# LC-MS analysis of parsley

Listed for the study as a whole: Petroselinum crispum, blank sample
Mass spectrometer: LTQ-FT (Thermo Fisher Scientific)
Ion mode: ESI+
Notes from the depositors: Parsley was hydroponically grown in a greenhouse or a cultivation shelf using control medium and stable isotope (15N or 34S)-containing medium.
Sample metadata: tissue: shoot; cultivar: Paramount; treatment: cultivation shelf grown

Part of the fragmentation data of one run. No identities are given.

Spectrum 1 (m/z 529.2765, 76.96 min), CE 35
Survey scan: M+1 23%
peak_mz	Relative intensity
365.230	999

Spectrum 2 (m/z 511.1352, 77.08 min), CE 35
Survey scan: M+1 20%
peak_mz	Relative intensity
134.840	135
162.138	105
199.179	142
331.339	87
349.789	96
349.865	91
372.332	110
411.085	999
439.514	87
447.252	194
460.663	102
481.776	179
482.100	237
482.428	202

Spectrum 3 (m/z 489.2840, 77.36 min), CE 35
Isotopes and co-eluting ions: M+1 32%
peak_mz	Relative intensity
251.201	112
307.228	34
325.238	999
326.241	91
471.274	44

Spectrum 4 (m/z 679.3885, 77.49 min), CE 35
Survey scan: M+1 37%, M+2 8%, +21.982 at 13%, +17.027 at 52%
peak_mz	Relative intensity
425.289	420
481.134	332
506.250	287
517.721	763
519.217	398
519.585	375
560.324	521
561.197	810
563.834	400
610.577	395
612.648	406
614.746	999
615.803	464
677.024	723

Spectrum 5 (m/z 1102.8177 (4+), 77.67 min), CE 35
peak_mz	Relative intensity
481.135	383
516.233	351
516.976	640
517.721	754
675.753	425
677.021	574
843.105	999
845.096	368
846.080	425
847.078	445
1120.607	639
1122.356	451
1124.128	472
1127.633	484

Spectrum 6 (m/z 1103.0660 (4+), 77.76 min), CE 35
peak_mz	Relative intensity
516.975	388
560.327	379
612.646	737
614.745	999
615.802	433
673.229	531
675.755	574
962.254	414
964.830	801
1105.710	411
1120.603	885
1122.378	588
1124.122	585
1125.877	540

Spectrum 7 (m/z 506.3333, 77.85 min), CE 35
peak_mz	Relative intensity
133.895	318
184.074	999
240.890	368
253.271	254
253.300	397
275.962	288
280.825	285
327.734	660
409.420	371
425.283	639
455.173	262
479.853	792
500.590	291
502.522	265

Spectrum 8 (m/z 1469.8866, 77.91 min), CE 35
peak_mz	Relative intensity
516.974	648
517.719	888
518.468	386
518.835	390
560.323	725
561.197	639
562.956	999
612.648	681
614.747	804
675.762	474
677.031	613
750.210	660
1125.884	499
1354.043	497

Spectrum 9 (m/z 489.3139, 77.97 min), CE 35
peak_mz	Relative intensity
289.217	48
307.227	120
325.238	999
429.242	95
481.134	71
483.727	60

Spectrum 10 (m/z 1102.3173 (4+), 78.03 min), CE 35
peak_mz	Relative intensity
425.297	454
517.721	477
518.841	439
519.590	485
560.324	349
561.197	673
562.074	799
562.955	902
563.835	343
612.649	999
613.704	356
614.744	576
671.961	414
747.092	541

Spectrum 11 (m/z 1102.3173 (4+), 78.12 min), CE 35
peak_mz	Relative intensity
479.858	449
480.493	551
516.973	977
518.094	480
560.323	878
561.197	999
610.570	636
614.323	613
614.737	631
677.027	598
847.076	499
1105.761	733
1122.354	488
1842.881	669

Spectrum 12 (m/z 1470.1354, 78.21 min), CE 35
peak_mz	Relative intensity
425.281	635
517.346	549
560.326	999
563.836	697
613.689	708
614.302	565
614.743	610
677.024	879
747.090	992
750.208	677
847.081	591
921.410	806
1124.124	905
1125.889	687
